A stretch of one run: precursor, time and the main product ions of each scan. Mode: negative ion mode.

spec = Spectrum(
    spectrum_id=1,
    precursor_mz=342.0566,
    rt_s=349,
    ms2={245.0456: 100, 152.9976: 87, 171.0076: 60, 118.0503: 34, 180.0676: 27, 74.0232: 20, 119.0508: 20, 78.9566: 13, 138.0669: 13, 75.0263: 7, 96.9690: 7, 140.0287: 7, 162.0204: 7, 163.0379: 7}
)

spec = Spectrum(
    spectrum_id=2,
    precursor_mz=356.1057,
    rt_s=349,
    ms2={118.0503: 100, 74.0232: 20, 259.0944: 8, 171.0756: 5, 245.0456: 5}
)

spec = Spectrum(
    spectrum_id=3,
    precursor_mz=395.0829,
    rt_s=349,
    ms2={245.0456: 100, 152.9976: 40, 174.1011: 30, 74.0280: 20, 144.1118: 20, 144.1186: 20, 155.0466: 20, 164.0496: 20, 78.9591: 10, 118.0442: 10, 118.0487: 10, 119.0539: 10, 131.0426: 10, 134.0336: 10}
)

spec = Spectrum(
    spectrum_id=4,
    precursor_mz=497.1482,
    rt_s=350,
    ms2={259.0899: 100, 118.0487: 88, 215.0622: 24, 245.0390: 12, 74.0195: 6, 218.0875: 6, 232.0643: 6, 259.0673: 6, 335.1347: 6, 356.0240: 6}
)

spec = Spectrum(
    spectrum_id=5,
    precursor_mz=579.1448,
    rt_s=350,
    ms2={118.0533: 100, 259.0966: 90, 179.0565: 42, 89.0289: 31, 215.0643: 31, 501.2243: 31, 74.0256: 21, 119.0340: 21, 179.0395: 21, 245.0434: 21, 501.1928: 21, 78.9591: 10, 100.0398: 10, 149.0485: 10}
)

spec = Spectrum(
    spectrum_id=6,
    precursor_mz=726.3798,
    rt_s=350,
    ms2={726.3754: 100, 259.0854: 5, 469.2242: 5, 548.0574: 5, 585.1247: 5, 118.0487: 2, 118.0594: 2, 215.0560: 2, 262.2387: 2, 444.1028: 2, 541.1025: 2, 666.2703: 2, 708.3526: 2, 711.8686: 2}
)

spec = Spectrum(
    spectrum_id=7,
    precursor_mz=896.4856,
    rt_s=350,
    ms2={896.4838: 100}
)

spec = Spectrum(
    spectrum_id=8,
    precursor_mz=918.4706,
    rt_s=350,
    ms2={896.4880: 100, 918.4647: 21, 897.4769: 14, 888.4536: 13}
)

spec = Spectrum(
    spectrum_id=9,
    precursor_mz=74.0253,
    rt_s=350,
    ms2={74.0279: 100, 45.0010: 36}
)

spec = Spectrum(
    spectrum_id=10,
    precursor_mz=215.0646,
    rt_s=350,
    ms2={74.0243: 100, 118.0516: 38}
)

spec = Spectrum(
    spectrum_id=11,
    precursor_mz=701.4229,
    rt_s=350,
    ms2={701.4127: 100, 671.4039: 20, 641.3999: 11, 313.1509: 8, 653.3947: 6, 671.3748: 6, 113.0703: 3, 118.0486: 3, 119.0507: 3, 159.0754: 3, 259.0895: 3, 672.3947: 3, 683.3845: 3}
)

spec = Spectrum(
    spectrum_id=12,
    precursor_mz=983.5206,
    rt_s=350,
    ms2={983.5206: 100, 701.4089: 3, 980.3944: 1, 701.4424: 1, 259.0917: 1, 671.3967: 1, 671.4258: 1, 939.4868: 1, 953.5146: 1, 980.4560: 1}
)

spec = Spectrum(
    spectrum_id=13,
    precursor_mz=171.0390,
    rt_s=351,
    ms2={74.0267: 100}
)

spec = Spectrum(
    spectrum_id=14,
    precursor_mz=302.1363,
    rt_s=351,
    ms2={78.9590: 100, 152.9939: 88, 171.0055: 56, 96.9675: 10, 144.0492: 10, 74.0243: 6, 100.0228: 6}
)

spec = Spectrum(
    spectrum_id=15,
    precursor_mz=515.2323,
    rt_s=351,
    ms2={100.0425: 100, 118.0486: 100, 89.0247: 67, 101.0216: 67, 114.0540: 67, 129.0698: 67, 160.0605: 67, 294.1382: 67, 59.0148: 33, 71.0103: 33, 74.0243: 33, 96.0041: 33, 114.0615: 33, 118.0562: 33}
)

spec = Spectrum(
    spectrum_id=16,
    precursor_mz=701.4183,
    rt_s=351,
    ms2={701.4238: 100, 671.3894: 13, 671.4476: 5, 515.2372: 3, 641.3857: 3, 653.4270: 3, 114.0555: 2, 119.0338: 2, 321.0879: 2, 516.2488: 2, 552.0110: 2, 641.4462: 2, 653.3911: 2, 657.3264: 2}
)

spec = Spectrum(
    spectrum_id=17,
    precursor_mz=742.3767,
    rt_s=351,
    ms2={742.3746: 100, 701.4276: 61, 702.4252: 29, 259.0895: 19, 671.4039: 19, 74.0230: 10, 515.2213: 10, 542.0795: 10, 641.3892: 10, 661.1506: 10, 671.4185: 10, 701.3234: 10, 702.3954: 10}
)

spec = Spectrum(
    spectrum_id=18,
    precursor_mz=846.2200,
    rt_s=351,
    ms2={259.0963: 100, 259.0872: 70, 482.1282: 56, 400.1292: 42, 564.1368: 42, 701.3829: 42, 701.4387: 42, 341.0923: 28, 482.1529: 28, 541.1573: 28, 623.1758: 28, 702.4364: 28, 705.2136: 28, 742.3593: 28}
)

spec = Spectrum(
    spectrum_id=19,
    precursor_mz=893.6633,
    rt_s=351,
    ms2={259.0917: 100, 742.3822: 100, 564.1334: 50, 742.4358: 50, 800.3879: 50}
)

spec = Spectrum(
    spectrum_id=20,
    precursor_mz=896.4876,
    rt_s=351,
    ms2={896.4782: 100}
)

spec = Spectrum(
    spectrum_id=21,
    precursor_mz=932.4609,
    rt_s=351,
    ms2={896.4866: 100, 897.4882: 20, 932.4583: 17}
)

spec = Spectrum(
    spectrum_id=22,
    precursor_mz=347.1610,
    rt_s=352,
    ms2={88.0411: 100, 113.0225: 100, 159.0754: 100, 162.0578: 100, 303.1223: 100, 61.9885: 50, 85.0296: 50, 111.0252: 50, 127.0424: 50, 196.0632: 50, 221.0771: 50, 285.0995: 50}
)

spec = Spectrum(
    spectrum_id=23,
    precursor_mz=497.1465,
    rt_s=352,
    ms2={118.0532: 100, 259.0895: 93, 215.0660: 22, 469.2388: 22, 74.0267: 14, 78.9565: 7, 157.0492: 7, 241.1238: 7, 327.1719: 7}
)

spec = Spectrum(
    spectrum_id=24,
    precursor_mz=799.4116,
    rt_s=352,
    ms2={799.4025: 100, 726.3934: 44, 726.3442: 32, 726.4275: 25, 485.2464: 19, 259.0918: 13, 445.2519: 13, 469.2388: 13, 485.2743: 13, 524.2323: 13, 727.4049: 13, 459.2752: 6, 485.2186: 6, 555.2910: 6}
)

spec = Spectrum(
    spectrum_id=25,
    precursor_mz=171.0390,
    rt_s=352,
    ms2={74.0255: 100}
)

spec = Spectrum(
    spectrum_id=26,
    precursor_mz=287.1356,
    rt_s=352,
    ms2={74.0243: 100, 88.0385: 100, 61.9863: 67, 172.1042: 67, 41.9979: 33, 87.0537: 33, 101.0668: 33, 110.0207: 33, 111.0178: 33, 118.0440: 33, 124.0120: 33, 127.0504: 33, 130.0486: 33, 181.0265: 33}
)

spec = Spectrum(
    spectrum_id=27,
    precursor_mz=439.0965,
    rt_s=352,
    ms2={153.0704: 100, 197.0620: 69, 177.0332: 61, 143.0509: 41, 118.0532: 16, 119.0568: 8, 175.0198: 8, 259.0963: 8, 74.0243: 4, 99.0513: 4, 100.0060: 4, 118.0440: 4, 154.0594: 4, 178.0367: 4}
)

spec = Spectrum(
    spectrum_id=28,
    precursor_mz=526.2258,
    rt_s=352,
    ms2={130.0854: 100, 327.1617: 31, 227.1033: 24, 452.1960: 24, 154.0612: 18, 482.1900: 18, 210.0735: 12, 310.1446: 12, 447.2079: 12, 482.2178: 12, 496.1873: 12, 166.0875: 6, 196.0672: 6, 196.0829: 6}
)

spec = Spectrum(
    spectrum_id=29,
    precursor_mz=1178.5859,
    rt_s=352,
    ms2={1178.5807: 100, 1148.5670: 7, 1160.5509: 6, 1130.5377: 4, 1010.5047: 3, 1117.1082: 3, 1118.5646: 3, 1148.6099: 3, 327.1694: 1, 363.0707: 1, 526.2192: 1, 1118.4988: 1, 1146.5203: 1, 1149.5530: 1}
)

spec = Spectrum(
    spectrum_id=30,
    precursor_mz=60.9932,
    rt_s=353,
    ms2={61.0243: 100}
)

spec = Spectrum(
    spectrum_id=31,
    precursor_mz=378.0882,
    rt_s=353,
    ms2={158.0918: 100, 281.1137: 80, 263.1086: 60, 372.1880: 60, 88.0372: 40, 118.0533: 40, 140.0320: 40, 159.0809: 40, 186.1230: 40, 93.9897: 20, 123.0189: 20, 124.0340: 20, 126.0184: 20, 151.0917: 20}
)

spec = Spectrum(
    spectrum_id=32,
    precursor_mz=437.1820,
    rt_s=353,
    ms2={118.0487: 100, 176.0457: 100, 193.0725: 100, 115.0498: 67, 281.1208: 67, 101.0232: 33, 144.0544: 33, 177.0296: 33, 185.0874: 33, 215.0560: 33, 259.0717: 33, 259.0920: 33, 263.0926: 33, 273.0956: 33}
)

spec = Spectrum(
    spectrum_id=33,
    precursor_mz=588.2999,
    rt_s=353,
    ms2={588.3000: 100, 349.1534: 35, 544.2513: 21, 544.2742: 21, 118.0502: 14, 215.0663: 14, 349.1639: 14, 558.2822: 14, 200.0420: 7, 200.0540: 7, 210.0819: 7, 227.0951: 7, 350.0756: 7, 351.1122: 7}
)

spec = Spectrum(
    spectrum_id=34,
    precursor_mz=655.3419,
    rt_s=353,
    ms2={611.3110: 100, 259.0943: 18, 612.3015: 18, 625.3708: 18, 655.3436: 18, 215.0539: 9, 349.1298: 9, 349.1482: 9, 454.1198: 9, 588.2898: 9, 625.3358: 9, 625.4095: 9}
)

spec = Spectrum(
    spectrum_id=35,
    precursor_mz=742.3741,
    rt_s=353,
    ms2={742.3640: 100, 259.0966: 60, 655.3904: 40, 422.1400: 20, 563.1700: 20, 585.1925: 20, 601.1879: 20, 611.2831: 20, 611.3075: 20, 611.3457: 20, 655.4300: 20, 655.4443: 20, 682.1921: 20, 698.3467: 20}
)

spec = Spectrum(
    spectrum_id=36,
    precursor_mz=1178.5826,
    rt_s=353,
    ms2={1178.5771: 100, 1148.5825: 7, 1148.6112: 4, 742.3793: 3, 1160.5331: 3, 1160.6096: 3, 1130.5248: 2, 1149.5876: 2, 1174.8271: 2, 1174.8705: 2, 74.0207: 1, 259.0898: 1, 611.2971: 1, 724.3695: 1}
)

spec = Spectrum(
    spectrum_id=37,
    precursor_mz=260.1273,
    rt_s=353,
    ms2={74.0268: 100, 118.0502: 60, 119.0569: 47, 75.0251: 26, 130.0920: 13, 131.0908: 10, 128.0328: 8, 129.0412: 8}
)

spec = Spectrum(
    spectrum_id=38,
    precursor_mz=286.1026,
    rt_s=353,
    ms2={118.0518: 100, 145.0647: 86, 74.0280: 72, 124.0074: 72, 119.0539: 43, 75.0299: 29, 101.0783: 29, 128.0455: 29, 130.0856: 29, 130.0920: 29, 180.0260: 29, 58.0281: 14, 78.9653: 14, 82.0401: 14}
)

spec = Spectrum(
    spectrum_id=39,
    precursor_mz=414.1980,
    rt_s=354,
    ms2={256.1376: 100, 414.1980: 100, 88.0399: 67, 118.0487: 67, 172.0749: 67, 232.0856: 67, 307.9390: 67, 384.1891: 67, 74.0207: 33, 87.0525: 33, 116.0739: 33, 198.0952: 33, 202.0783: 33, 258.1656: 33}
)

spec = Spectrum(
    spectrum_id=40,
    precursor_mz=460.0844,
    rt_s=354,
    ms2={118.0518: 100, 74.0231: 21, 341.1161: 11, 179.0620: 8, 89.0235: 5, 101.0274: 5, 281.1066: 5}
)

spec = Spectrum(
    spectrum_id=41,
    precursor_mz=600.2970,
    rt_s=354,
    ms2={118.0518: 100, 600.2958: 69, 556.2654: 35, 556.3218: 35, 556.3350: 35, 123.0205: 17, 217.1256: 17, 259.0898: 17, 281.1113: 17, 341.1031: 17, 422.1515: 17, 460.0830: 17, 512.2314: 17, 570.2950: 17}
)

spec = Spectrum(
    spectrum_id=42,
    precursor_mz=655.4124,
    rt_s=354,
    ms2={655.4192: 100, 611.3075: 52, 600.3096: 26, 625.3814: 26, 366.2077: 13, 600.2786: 13, 600.3751: 13, 600.3957: 13, 612.3154: 13, 625.3533: 13}
)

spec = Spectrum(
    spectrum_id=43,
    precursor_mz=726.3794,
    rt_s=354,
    ms2={726.3790: 100, 696.3504: 3, 469.2241: 2, 696.3764: 2, 585.1891: 1, 585.2231: 1, 655.3940: 1, 655.4156: 1, 118.0472: 1, 259.0898: 1, 371.9251: 1, 422.0909: 1, 422.1486: 1, 469.2819: 1}
)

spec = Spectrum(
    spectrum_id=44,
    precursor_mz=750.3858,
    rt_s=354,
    ms2={750.3948: 100, 726.3790: 89, 727.3905: 15, 726.4358: 11, 259.0943: 8, 669.1238: 8, 727.3564: 8, 726.3222: 7, 200.0520: 4, 586.1140: 4, 607.1560: 4, 645.0820: 4, 689.0981: 4, 689.1424: 4}
)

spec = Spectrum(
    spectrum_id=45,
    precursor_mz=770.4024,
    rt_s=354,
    ms2={770.3955: 100, 726.3600: 60, 750.3678: 60, 259.0920: 40, 726.3411: 40, 200.0440: 20, 549.0544: 20, 610.0679: 20, 696.3616: 20, 726.1518: 20, 726.9964: 20, 740.3325: 20, 751.3574: 20}
)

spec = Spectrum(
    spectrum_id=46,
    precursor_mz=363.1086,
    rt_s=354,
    ms2={74.0255: 100, 118.0517: 100, 237.1173: 100, 281.1136: 100, 100.0383: 67, 263.0970: 67, 59.0137: 33, 72.0072: 33, 85.0271: 33, 93.9869: 33, 108.0064: 33, 123.0142: 33, 124.0340: 33, 130.0839: 33}
)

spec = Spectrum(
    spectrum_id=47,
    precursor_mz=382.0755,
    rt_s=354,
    ms2={175.0180: 100, 174.0212: 96, 143.0443: 31, 146.0275: 28, 85.0426: 26, 177.0370: 16, 206.0485: 16, 71.0174: 12, 99.0542: 12, 113.0210: 12, 130.0327: 12, 151.0519: 12, 241.0171: 12, 74.0062: 8}
)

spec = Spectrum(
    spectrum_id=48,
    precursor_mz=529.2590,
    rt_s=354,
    ms2={399.2390: 100, 485.3117: 100, 143.0493: 75, 174.0194: 75, 399.2249: 75, 174.0286: 50, 175.0180: 50, 217.1172: 50, 243.1903: 50, 74.0267: 25, 141.0213: 25, 153.0775: 25, 177.0295: 25, 182.0887: 25}
)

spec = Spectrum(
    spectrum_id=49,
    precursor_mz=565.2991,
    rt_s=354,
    ms2={215.0620: 100, 118.0532: 50, 178.0012: 50, 200.0380: 50, 201.0488: 50, 259.0919: 50, 260.0994: 50, 304.0332: 50, 397.1557: 50, 399.2334: 50, 422.1195: 50, 422.9976: 50, 535.2737: 50}
)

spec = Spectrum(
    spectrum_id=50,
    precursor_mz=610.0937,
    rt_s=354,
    ms2={466.0819: 100, 565.2925: 100, 478.0216: 67, 548.0931: 67, 200.0499: 33, 259.0874: 33, 425.0433: 33, 491.2203: 33, 504.1001: 33, 566.2784: 33}
)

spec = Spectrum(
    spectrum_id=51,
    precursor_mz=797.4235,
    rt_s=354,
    ms2={797.4138: 100, 565.2858: 6, 610.3105: 6, 736.0601: 6}
)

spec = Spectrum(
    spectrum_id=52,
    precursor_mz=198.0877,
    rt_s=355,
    ms2={74.0231: 100}
)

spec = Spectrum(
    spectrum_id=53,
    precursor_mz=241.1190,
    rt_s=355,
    ms2={78.9578: 100, 59.0148: 36, 96.9689: 36, 120.9749: 36, 197.1331: 36, 61.9896: 18, 71.0115: 18, 75.0226: 18, 101.0217: 18, 110.0237: 18, 111.0474: 18, 127.0520: 18, 130.0855: 18}
)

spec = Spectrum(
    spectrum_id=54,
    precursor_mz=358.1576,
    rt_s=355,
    ms2={217.1172: 100, 89.0275: 13, 118.0502: 11, 145.0985: 7, 173.1326: 7, 59.0127: 4, 74.0255: 4, 101.0259: 4, 119.0354: 4, 129.1066: 4}
)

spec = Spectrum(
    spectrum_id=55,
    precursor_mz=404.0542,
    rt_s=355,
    ms2={61.9885: 100, 64.9492: 75, 199.0178: 75, 217.1172: 75, 230.9887: 75, 118.0471: 50, 89.0235: 25, 143.0493: 25, 155.0185: 25, 198.9920: 25, 301.1368: 25}
)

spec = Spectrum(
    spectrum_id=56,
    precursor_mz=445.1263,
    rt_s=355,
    ms2={61.9863: 100, 281.1159: 20, 74.0207: 10, 118.0456: 10, 123.0235: 10, 200.0419: 10, 259.0354: 10, 275.0239: 10, 281.1018: 10, 319.0343: 10, 414.2007: 10}
)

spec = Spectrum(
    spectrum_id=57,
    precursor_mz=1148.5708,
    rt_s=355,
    ms2={89.0208: 100, 179.0582: 100, 1130.5620: 100, 113.0285: 67, 118.0517: 67, 160.0571: 67, 161.0399: 67, 259.0964: 67, 100.0369: 33, 101.0259: 33, 119.0323: 33, 144.0780: 33, 259.0829: 33, 457.2240: 33}
)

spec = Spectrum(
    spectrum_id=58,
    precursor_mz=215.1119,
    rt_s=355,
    ms2={74.0243: 100, 118.0548: 44, 131.0795: 8, 41.0167: 5}
)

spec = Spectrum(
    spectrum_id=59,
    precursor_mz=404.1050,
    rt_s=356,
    ms2={61.9908: 100, 64.9504: 32, 118.0518: 32, 143.0460: 32, 259.0966: 32, 59.0116: 16, 74.0183: 16, 89.0222: 16, 101.0246: 16, 141.0114: 16, 162.0687: 16, 199.0139: 16, 219.0326: 16, 230.9888: 16}
)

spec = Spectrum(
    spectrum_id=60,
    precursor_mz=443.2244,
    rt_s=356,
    ms2={443.2207: 100, 229.1325: 56, 211.1260: 29, 159.0791: 15, 186.1307: 15, 211.1117: 15, 303.0933: 15, 61.9852: 7, 74.0280: 7, 88.0333: 7, 88.0412: 7, 98.0262: 7, 118.0457: 7, 118.0579: 7}
)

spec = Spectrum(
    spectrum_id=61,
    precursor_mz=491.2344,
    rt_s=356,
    ms2={270.1454: 100, 118.0487: 98, 491.2393: 29, 89.0222: 19, 100.0454: 19, 116.0694: 19, 215.0621: 19, 271.1509: 19, 341.0927: 19, 341.1161: 19, 74.0243: 10, 113.0241: 10, 119.0309: 10, 119.0432: 10}
)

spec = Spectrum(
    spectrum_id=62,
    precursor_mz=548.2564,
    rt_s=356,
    ms2={548.2546: 100, 384.1836: 21, 428.2099: 21, 504.2203: 21, 267.0962: 13, 270.1454: 13, 284.1208: 13, 328.1439: 13, 367.1684: 13, 422.0390: 13, 118.0533: 8, 301.1590: 8, 328.1592: 8, 504.2424: 8}
)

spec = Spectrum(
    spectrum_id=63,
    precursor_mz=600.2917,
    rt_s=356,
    ms2={556.2755: 100, 600.2959: 67, 217.1174: 41, 548.2777: 31, 384.1863: 21, 215.0642: 10, 267.0894: 10, 421.0264: 10, 428.2216: 10, 456.1043: 10, 486.2132: 10, 512.2314: 10, 512.2568: 10, 548.2283: 10}
)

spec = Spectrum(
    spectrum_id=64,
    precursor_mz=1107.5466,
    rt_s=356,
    ms2={217.1174: 100, 259.0921: 67, 176.0029: 33, 548.2546: 33, 600.3028: 33, 600.3716: 33, 678.3148: 33, 986.0353: 33, 1020.0333: 33, 1047.0964: 33, 1047.5103: 33, 1048.0969: 33, 1064.0286: 33, 1064.1019: 33}
)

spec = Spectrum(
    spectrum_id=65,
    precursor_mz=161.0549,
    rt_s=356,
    ms2={74.0243: 100, 58.0292: 50}
)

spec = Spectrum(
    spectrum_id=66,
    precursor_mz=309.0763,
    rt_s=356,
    ms2={100.0033: 100, 123.0532: 100, 74.0207: 67, 98.0596: 33, 111.0505: 33, 113.0674: 33, 131.0361: 33, 143.0460: 33, 145.0952: 33, 155.0413: 33, 185.0549: 33}
)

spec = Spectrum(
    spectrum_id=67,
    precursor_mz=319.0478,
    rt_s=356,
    ms2={74.0231: 100, 140.0353: 67, 88.0399: 33, 123.0189: 33, 123.0532: 33, 128.0296: 33, 162.0740: 33, 203.1023: 33}
)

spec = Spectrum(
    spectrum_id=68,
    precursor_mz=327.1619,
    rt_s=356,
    ms2={130.0888: 100, 61.9863: 50, 74.0207: 50, 76.0031: 50, 78.9553: 50, 158.0335: 50, 183.1046: 50, 265.2508: 50}
)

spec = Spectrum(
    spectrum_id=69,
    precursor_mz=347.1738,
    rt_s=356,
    ms2={88.0399: 100, 173.0939: 33, 184.1481: 33, 258.1249: 33, 347.1713: 33}
)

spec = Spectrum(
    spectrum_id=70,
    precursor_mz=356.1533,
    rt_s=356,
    ms2={173.0939: 100, 118.0533: 81, 215.1157: 51, 74.0231: 38, 118.0411: 25, 131.0827: 25, 215.0580: 25, 114.0527: 13, 224.1130: 13, 237.0287: 13, 281.1043: 13}
)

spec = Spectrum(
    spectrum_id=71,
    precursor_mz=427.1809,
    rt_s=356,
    ms2={367.1630: 100, 397.1643: 100, 397.1811: 100, 211.1056: 75, 323.1613: 75, 281.1585: 50, 379.1682: 50, 41.9998: 25, 61.9875: 25, 98.0207: 25, 98.0304: 25, 118.0411: 25, 146.0446: 25, 153.0654: 25}
)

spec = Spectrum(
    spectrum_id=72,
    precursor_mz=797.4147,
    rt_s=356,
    ms2={797.4062: 100, 540.2823: 9, 217.1070: 4, 327.1570: 4, 735.0659: 4, 736.0186: 4, 767.3798: 4, 768.4000: 4}
)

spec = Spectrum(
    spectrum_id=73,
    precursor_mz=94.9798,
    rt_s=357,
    ms2={76.9703: 100, 59.9675: 11, 75.9615: 4}
)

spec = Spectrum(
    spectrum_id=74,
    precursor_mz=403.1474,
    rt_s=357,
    ms2={61.9886: 100, 118.0518: 100, 134.0368: 50, 153.0167: 50, 153.0358: 50, 218.0003: 50, 231.0251: 50, 253.0839: 50, 315.1188: 50, 359.1594: 50}
)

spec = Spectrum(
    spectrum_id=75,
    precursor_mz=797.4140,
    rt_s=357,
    ms2={797.4023: 100, 757.3818: 14, 727.3414: 10, 727.4020: 10, 787.3716: 10, 497.2589: 7, 540.2693: 7, 725.3608: 7, 739.3809: 7, 767.3916: 7, 118.0472: 3, 465.2393: 3, 497.2903: 3, 574.0023: 3}
)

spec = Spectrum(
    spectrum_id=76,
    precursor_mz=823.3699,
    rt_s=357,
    ms2={787.3874: 100, 757.3857: 83, 727.3754: 64, 797.4182: 57, 497.2683: 31, 797.3904: 31, 798.4145: 31, 823.3617: 31, 259.0966: 21, 787.4387: 21, 497.2495: 10, 757.4166: 10, 760.9824: 10, 769.4053: 10}
)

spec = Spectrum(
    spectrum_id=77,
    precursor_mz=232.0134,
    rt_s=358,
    ms2={74.0231: 100, 101.0034: 50, 131.0120: 50, 131.0216: 50, 59.0127: 25, 72.9883: 25, 85.0271: 25, 100.0342: 25, 118.0472: 25, 135.0293: 25}
)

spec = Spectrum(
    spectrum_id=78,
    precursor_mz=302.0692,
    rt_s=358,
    ms2={74.0244: 100, 78.9553: 75, 88.0439: 50, 118.0518: 50, 131.0474: 50, 161.0524: 50, 171.0076: 50, 217.1174: 50, 61.9886: 25, 74.0316: 25, 124.0043: 25, 152.9958: 25, 193.9795: 25}
)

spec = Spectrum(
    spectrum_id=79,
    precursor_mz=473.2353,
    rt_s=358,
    ms2={443.2178: 100, 215.1116: 80, 173.0939: 40, 473.2322: 40, 78.9591: 20, 118.0457: 20, 118.0548: 20, 131.0506: 20, 285.9831: 20, 354.1731: 20, 429.2079: 20}
)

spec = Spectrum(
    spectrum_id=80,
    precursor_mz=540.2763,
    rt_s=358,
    ms2={540.2791: 100, 298.1477: 12, 372.1935: 8, 176.0122: 4, 259.0853: 4, 259.0989: 4, 299.1555: 4, 315.1662: 4, 399.0399: 4, 443.2148: 4}
)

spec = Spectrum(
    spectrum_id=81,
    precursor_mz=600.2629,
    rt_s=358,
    ms2={217.1174: 100, 540.2791: 29, 540.2530: 14, 556.2722: 14, 179.0527: 7, 218.1248: 7, 263.0812: 7, 304.0432: 7, 519.1685: 7}
)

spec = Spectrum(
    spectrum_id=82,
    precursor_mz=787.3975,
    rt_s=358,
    ms2={727.3716: 100, 757.3702: 71, 497.2715: 48, 787.4031: 30, 757.3393: 9, 728.3687: 7, 728.3952: 7, 739.3694: 7, 758.3721: 7, 727.3110: 6, 480.2456: 4, 739.3465: 4, 739.3962: 4, 755.3839: 4}
)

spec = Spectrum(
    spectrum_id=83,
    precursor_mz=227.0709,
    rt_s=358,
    ms2={59.0148: 100, 88.0385: 100, 128.0342: 100}
)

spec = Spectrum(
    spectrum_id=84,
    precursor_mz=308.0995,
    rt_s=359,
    ms2={87.0079: 100, 98.0567: 100, 74.0255: 50, 87.0144: 50, 171.0386: 50}
)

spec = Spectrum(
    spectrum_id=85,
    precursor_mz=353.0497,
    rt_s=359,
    ms2={123.0562: 100, 188.9418: 100, 74.0206: 33, 100.0017: 33, 118.0486: 33, 141.0680: 33, 177.0407: 33, 180.0579: 33, 212.0701: 33}
)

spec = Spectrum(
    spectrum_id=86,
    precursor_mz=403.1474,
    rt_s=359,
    ms2={59.0170: 100, 153.0304: 100, 159.0949: 100, 253.0859: 100, 265.0927: 100, 72.0096: 50, 101.0217: 50, 118.0486: 50, 155.0482: 50, 158.0863: 50, 165.0335: 50, 179.0374: 50, 179.0468: 50, 216.0914: 50}
)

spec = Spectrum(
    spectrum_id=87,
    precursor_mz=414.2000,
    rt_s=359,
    ms2={414.2005: 100, 88.0385: 67, 118.0501: 67, 256.1149: 67, 307.9338: 67, 74.0243: 33, 144.0695: 33, 153.0200: 33, 167.0814: 33, 171.0735: 33, 172.0600: 33, 196.0554: 33, 200.0458: 33, 212.1253: 33}
)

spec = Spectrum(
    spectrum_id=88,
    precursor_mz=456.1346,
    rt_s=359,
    ms2={72.9930: 100, 412.2154: 17, 179.0487: 11, 414.2005: 11, 414.2520: 11, 89.0195: 6, 113.0225: 6, 119.0323: 6, 256.1239: 6}
)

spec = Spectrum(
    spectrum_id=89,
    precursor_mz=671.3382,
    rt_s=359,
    ms2={671.3313: 100, 627.3008: 96, 162.0774: 14, 200.0557: 14, 467.0559: 14, 341.0378: 7, 413.2173: 7, 417.1885: 7, 463.2043: 7, 549.0374: 7, 583.2900: 7, 628.2972: 7, 653.2906: 7}
)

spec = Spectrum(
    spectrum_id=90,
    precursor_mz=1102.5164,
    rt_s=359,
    ms2={671.3204: 100, 671.3458: 67, 627.2867: 33, 671.2803: 33, 1041.0204: 33, 1041.0839: 33, 1072.4869: 33}
)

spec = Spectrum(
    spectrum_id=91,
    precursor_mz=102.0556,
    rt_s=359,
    ms2={61.9896: 100}
)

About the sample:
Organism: Homo sapiens
Acquired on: ABI Sciex 6600 TripleTOF
Preparation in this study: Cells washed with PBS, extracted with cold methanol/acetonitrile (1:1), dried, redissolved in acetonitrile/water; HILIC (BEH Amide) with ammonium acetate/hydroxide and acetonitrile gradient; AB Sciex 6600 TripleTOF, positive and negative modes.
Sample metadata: genotype: circLARP2 knockout; material: Cultured cells; strain: PLC/PRF/5 (PLC) hepatocellular carcinoma cell line; chromatography: HILIC; ACQUITY UPLC BEH Amide (100 x 2.1mm,1.7um)
Data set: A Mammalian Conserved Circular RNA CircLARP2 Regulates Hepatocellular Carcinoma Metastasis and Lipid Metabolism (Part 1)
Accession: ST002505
